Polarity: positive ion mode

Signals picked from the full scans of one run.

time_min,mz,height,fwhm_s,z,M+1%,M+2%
4.16,744.065,1.3e5,2,-,-,-
4.16,628.213,1.2e5,3,-,-,-
4.16,631.396,1.1e5,2,-,-,-
4.16,620.881,1.0e5,2,-,-,-
4.16,617.559,1.0e5,2,-,-,-
4.16,620.716,9.9e4,2,-,-,-
4.17,631.890,1.5e5,1,-,-,-
4.17,639.222,1.4e5,2,3,62,-
4.17,630.892,1.3e5,2,3,132,-
4.17,630.231,1.3e5,3,3,84,-
4.17,632.057,1.2e5,2,-,-,-
4.17,753.661,1.2e5,2,1,56,-
4.17,753.864,1.1e5,2,1,65,-
4.17,627.566,1.1e5,2,-,-,-
4.17,743.865,1.0e5,2,-,-,-
4.17,752.871,9.7e4,2,-,-,-
4.17,621.705,9.7e4,2,-,-,-
4.17,752.672,9.5e4,2,-,-,-
4.17,632.713,9.5e4,2,-,-,-
4.17,631.067,2.2e5,2,-,-,-
4.17,638.396,2.0e5,2,3,72,-
4.17,638.573,1.8e5,2,2,64,-
4.17,637.570,1.8e5,2,2,53,-
4.17,638.222,1.3e5,2,2,109,-
4.17,635.390,1.2e5,5,3,86,-
4.17,639.391,1.2e5,1,-,-,-
4.17,630.419,1.0e5,3,-,-,-
4.17,762.470,9.5e4,2,-,-,-
4.17,762.670,9.3e4,2,-,-,-
4.18,645.896,1.4e5,3,2,50,-
4.18,646.727,1.2e5,2,1,37,36
4.18,646.561,1.1e5,2,3,69,-
4.18,653.730,1.1e5,2,3,89,-
4.18,771.272,1.0e5,2,-,-,-
4.18,645.739,1.8e5,2,-,-,-
4.18,653.070,1.6e5,3,3,61,-
4.18,645.076,1.4e5,2,2,79,-
4.18,660.406,1.3e5,2,3,74,-
4.18,646.073,9.9e4,2,-,-,-
4.18,653.898,9.8e4,2,3,77,-
4.18,652.245,9.3e4,2,3,100,-
4.19,667.746,1.3e5,3,3,80,-
4.19,661.236,1.0e5,3,-,-,-
4.19,659.751,1.0e5,2,3,64,-
4.19,659.585,9.3e4,3,2,71,-
4.19,675.253,1.0e5,3,2,61,-
4.19,667.091,1.0e5,2,-,-,-
4.19,675.085,9.7e4,2,3,65,-
4.20,682.419,9.5e4,2,3,74,-
4.20,593.946,1.1e5,2,1,49,-
4.27,246.244,1.0e5,2,-,-,-
4.28,435.167,1.5e5,3,1,17,48
4.28,187.126,1.1e5,2,1,11,5
4.51,214.920,9.0e5,1,1,4,-
4.51,84.960,7.9e5,1,-,-,-
4.66,158.154,1.0e5,3,1,8,-
4.90,274.273,4.2e5,2,1,13,1
4.97,616.177,9.4e4,3,1,31,6
5.06,200.238,9.7e4,2,1,12,-
5.11,242.285,2.1e5,2,1,13,-
5.32,280.263,1.6e5,2,1,16,-
5.45,459.245,1.0e6,3,1,17,2
5.45,475.221,1.9e5,3,1,18,7
5.52,125.987,1.6e5,89,-,-,-
5.62,253.633,1.2e5,3,2,22,-
5.62,337.105,9.4e4,3,1,16,2
5.63,468.310,7.6e5,3,1,18,2
5.69,494.322,1.0e5,3,-,-,-
5.72,282.281,1.6e6,2,1,14,-
5.72,300.292,1.4e5,2,1,16,2
5.74,289.143,1.4e5,3,1,13,2
5.78,452.278,1.7e5,3,1,18,2
5.80,494.326,2.2e6,3,1,20,2
5.80,266.641,3.5e5,2,-,-,-
5.80,516.307,2.5e5,2,1,18,-
5.80,494.549,9.8e4,3,1,18,-
5.84,299.221,2.1e5,3,1,12,2
5.87,302.305,1.1e5,3,1,17,-
5.91,279.650,1.1e5,3,2,26,-
5.91,520.341,5.7e5,3,1,20,3
5.92,279.647,9.7e4,3,2,30,-
5.96,482.325,3.1e5,3,1,19,3
5.99,568.337,2.2e5,3,1,25,4
5.99,478.294,5.9e5,3,1,18,2
5.99,502.292,1.2e5,2,1,19,-
6.01,214.920,8.8e5,1,-,-,-
6.01,84.960,7.2e5,1,-,-,-
6.02,520.343,4.3e6,4,1,47,6
6.02,542.319,1.7e6,3,1,22,-
6.02,544.340,5.5e5,3,1,20,2
6.02,520.572,3.5e5,3,1,22,-
6.02,280.150,2.7e5,3,1,3,-
6.02,539.315,2.7e5,3,2,53,-
6.02,604.293,1.7e5,3,1,23,5
6.02,520.753,1.5e5,3,1,40,-
6.02,520.869,1.1e5,3,-,-,-
6.02,558.294,9.4e4,2,1,19,7
6.04,104.106,1.4e5,7,1,4,-
6.06,196.171,1.1e5,123,-,-,-
6.13,508.341,1.1e5,3,1,20,4
